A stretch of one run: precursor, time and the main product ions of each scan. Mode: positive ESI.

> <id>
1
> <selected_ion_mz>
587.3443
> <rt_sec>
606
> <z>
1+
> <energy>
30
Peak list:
m/z 427.2517 (999); m/z 81.0710 (349); m/z 333.1283 (310); m/z 410.2964 (294)
$$$$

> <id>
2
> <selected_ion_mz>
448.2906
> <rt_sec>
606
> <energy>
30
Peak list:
m/z 139.0192 (999); m/z 63.7618 (983); m/z 51.3941 (889)
$$$$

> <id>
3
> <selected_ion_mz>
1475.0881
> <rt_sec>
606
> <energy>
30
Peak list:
m/z 184.0733 (999); m/z 597.4878 (562); m/z 313.2742 (228); m/z 184.0933 (75)
$$$$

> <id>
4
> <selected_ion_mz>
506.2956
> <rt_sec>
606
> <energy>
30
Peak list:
m/z 97.0645 (999); m/z 124.0631 (944); m/z 284.8560 (939); m/z 355.1297 (910)
$$$$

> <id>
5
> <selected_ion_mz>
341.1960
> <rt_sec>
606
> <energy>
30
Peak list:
m/z 52.8755 (999); m/z 221.6185 (954); m/z 87.2202 (951); m/z 211.4601 (931); m/z 170.9214 (923); m/z 97.7560 (853); m/z 202.2976 (810)
$$$$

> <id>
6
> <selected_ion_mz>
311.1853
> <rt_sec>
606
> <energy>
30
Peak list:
m/z 123.0810 (999); m/z 178.8783 (984); m/z 67.7862 (867); m/z 269.2776 (857); m/z 217.5075 (767); m/z 141.2122 (753); m/z 148.5536 (741); m/z 66.3600 (735)
$$$$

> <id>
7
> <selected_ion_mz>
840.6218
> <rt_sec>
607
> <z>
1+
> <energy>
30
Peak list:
m/z 184.0731 (999); m/z 782.5688 (58)
$$$$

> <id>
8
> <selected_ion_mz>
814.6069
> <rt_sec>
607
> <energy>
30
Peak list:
m/z 184.0730 (999); m/z 423.5100 (174); m/z 680.0564 (169); m/z 286.8867 (164); m/z 744.8519 (149)
$$$$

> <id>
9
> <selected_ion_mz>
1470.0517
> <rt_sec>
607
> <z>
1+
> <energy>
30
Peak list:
m/z 184.0727 (999); m/z 270.1333 (116)
$$$$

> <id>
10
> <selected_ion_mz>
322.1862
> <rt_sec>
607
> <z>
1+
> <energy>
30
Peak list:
m/z 61.2222 (999); m/z 68.9843 (885); m/z 85.9278 (838)
$$$$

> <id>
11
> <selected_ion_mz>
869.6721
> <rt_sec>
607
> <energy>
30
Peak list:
m/z 184.0729 (999); m/z 656.7552 (527); m/z 625.5176 (518); m/z 822.0417 (462)
$$$$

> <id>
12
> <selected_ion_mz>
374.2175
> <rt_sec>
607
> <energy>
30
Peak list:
m/z 105.6431 (999); m/z 54.0241 (947); m/z 54.9602 (941); m/z 104.7244 (910)
$$$$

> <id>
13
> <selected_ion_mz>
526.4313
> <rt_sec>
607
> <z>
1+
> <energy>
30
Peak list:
m/z 133.0859 (999); m/z 89.0596 (729); m/z 131.0033 (276); m/z 177.1119 (274); m/z 493.1461 (267); m/z 221.7422 (265); m/z 112.8593 (251)
$$$$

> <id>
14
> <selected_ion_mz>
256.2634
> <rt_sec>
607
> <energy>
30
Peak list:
m/z 256.2636 (999); m/z 245.1454 (209); m/z 238.1540 (208); m/z 88.3930 (194); m/z 72.5452 (165)
$$$$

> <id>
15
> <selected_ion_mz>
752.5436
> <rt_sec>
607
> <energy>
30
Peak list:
m/z 611.5059 (999); m/z 563.5059 (441); m/z 693.9000 (274); m/z 631.0085 (225)
$$$$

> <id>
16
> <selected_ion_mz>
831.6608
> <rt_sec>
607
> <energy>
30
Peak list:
m/z 184.0732 (999); m/z 648.5057 (46)
$$$$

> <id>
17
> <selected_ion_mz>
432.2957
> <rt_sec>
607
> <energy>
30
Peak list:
m/z 132.6275 (999); m/z 297.4660 (998); m/z 60.7962 (926); m/z 228.3058 (878); m/z 83.8255 (836); m/z 223.2909 (836); m/z 51.6965 (800)
$$$$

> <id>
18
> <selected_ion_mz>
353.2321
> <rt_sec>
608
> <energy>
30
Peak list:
m/z 56.0548 (999); m/z 146.9404 (993); m/z 153.0528 (870)
$$$$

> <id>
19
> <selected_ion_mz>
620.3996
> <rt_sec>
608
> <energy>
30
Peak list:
m/z 73.9171 (999); m/z 306.2635 (997); m/z 104.1007 (942); m/z 216.7228 (910); m/z 84.2984 (849)
$$$$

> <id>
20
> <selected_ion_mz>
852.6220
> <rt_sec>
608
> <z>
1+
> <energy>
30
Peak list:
m/z 184.0731 (999); m/z 794.5699 (83)
$$$$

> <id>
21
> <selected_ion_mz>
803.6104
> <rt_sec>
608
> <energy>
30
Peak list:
m/z 621.4845 (999); m/z 146.9816 (772); m/z 184.0732 (596); m/z 745.4693 (332); m/z 86.0964 (229); m/z 599.5081 (174); m/z 185.0764 (76); m/z 745.3280 (59); m/z 458.5318 (57); m/z 583.5179 (53);
m/z 339.1922 (50)
$$$$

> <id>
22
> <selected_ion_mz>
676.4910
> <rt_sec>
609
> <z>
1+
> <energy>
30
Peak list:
m/z 535.4733 (999); m/z 129.1750 (84); m/z 121.9566 (77); m/z 568.7451 (73)
$$$$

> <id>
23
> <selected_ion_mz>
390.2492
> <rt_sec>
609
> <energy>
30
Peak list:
m/z 149.0224 (999); m/z 167.0340 (186); m/z 152.9657 (157); m/z 273.9268 (141)
$$$$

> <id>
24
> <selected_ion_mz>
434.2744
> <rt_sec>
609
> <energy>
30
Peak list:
m/z 332.6260 (999); m/z 113.1574 (974); m/z 64.0026 (953); m/z 58.7874 (936); m/z 110.4671 (928); m/z 399.7021 (880); m/z 123.2211 (841); m/z 108.0664 (777)
$$$$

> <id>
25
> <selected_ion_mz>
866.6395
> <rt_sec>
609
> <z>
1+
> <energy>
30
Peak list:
m/z 184.0732 (999); m/z 102.1281 (97); m/z 295.3639 (84); m/z 697.2664 (80); m/z 113.1185 (66)
$$$$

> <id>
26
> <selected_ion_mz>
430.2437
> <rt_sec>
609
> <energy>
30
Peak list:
m/z 229.4388 (999); m/z 67.4118 (875); m/z 125.5504 (861); m/z 75.9555 (839)
$$$$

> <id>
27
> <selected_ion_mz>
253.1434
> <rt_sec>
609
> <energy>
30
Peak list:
m/z 94.8618 (999); m/z 61.8844 (901); m/z 72.9065 (872); m/z 72.0063 (801)
$$$$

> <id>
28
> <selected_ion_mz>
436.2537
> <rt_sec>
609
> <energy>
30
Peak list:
m/z 192.0428 (999); m/z 340.8620 (995); m/z 187.0564 (934); m/z 145.0273 (865); m/z 207.2036 (836)
$$$$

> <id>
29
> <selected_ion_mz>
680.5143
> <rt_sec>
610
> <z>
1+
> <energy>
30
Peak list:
m/z 131.0854 (999); m/z 191.0070 (845); m/z 383.4308 (839); m/z 91.0543 (805); m/z 88.9172 (760); m/z 254.9122 (712); m/z 133.1008 (692)
$$$$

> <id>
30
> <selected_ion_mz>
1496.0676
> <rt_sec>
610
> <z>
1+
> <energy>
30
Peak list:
m/z 184.0730 (999); m/z 732.5598 (83); m/z 162.9863 (50)
$$$$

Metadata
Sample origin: Caenorhabditis elegans
Instrument: Thermo Orbitrap ID-X Tribrid
Study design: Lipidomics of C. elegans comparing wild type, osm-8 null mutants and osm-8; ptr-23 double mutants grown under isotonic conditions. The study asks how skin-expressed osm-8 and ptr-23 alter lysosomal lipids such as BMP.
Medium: NGM plates with OP50, 51 mM NaCl
Time: day 1 adult
Material: whole worms (day 1 adults)
Method: positive mode lipidomics, C18
Genotype: wild type
Dataset: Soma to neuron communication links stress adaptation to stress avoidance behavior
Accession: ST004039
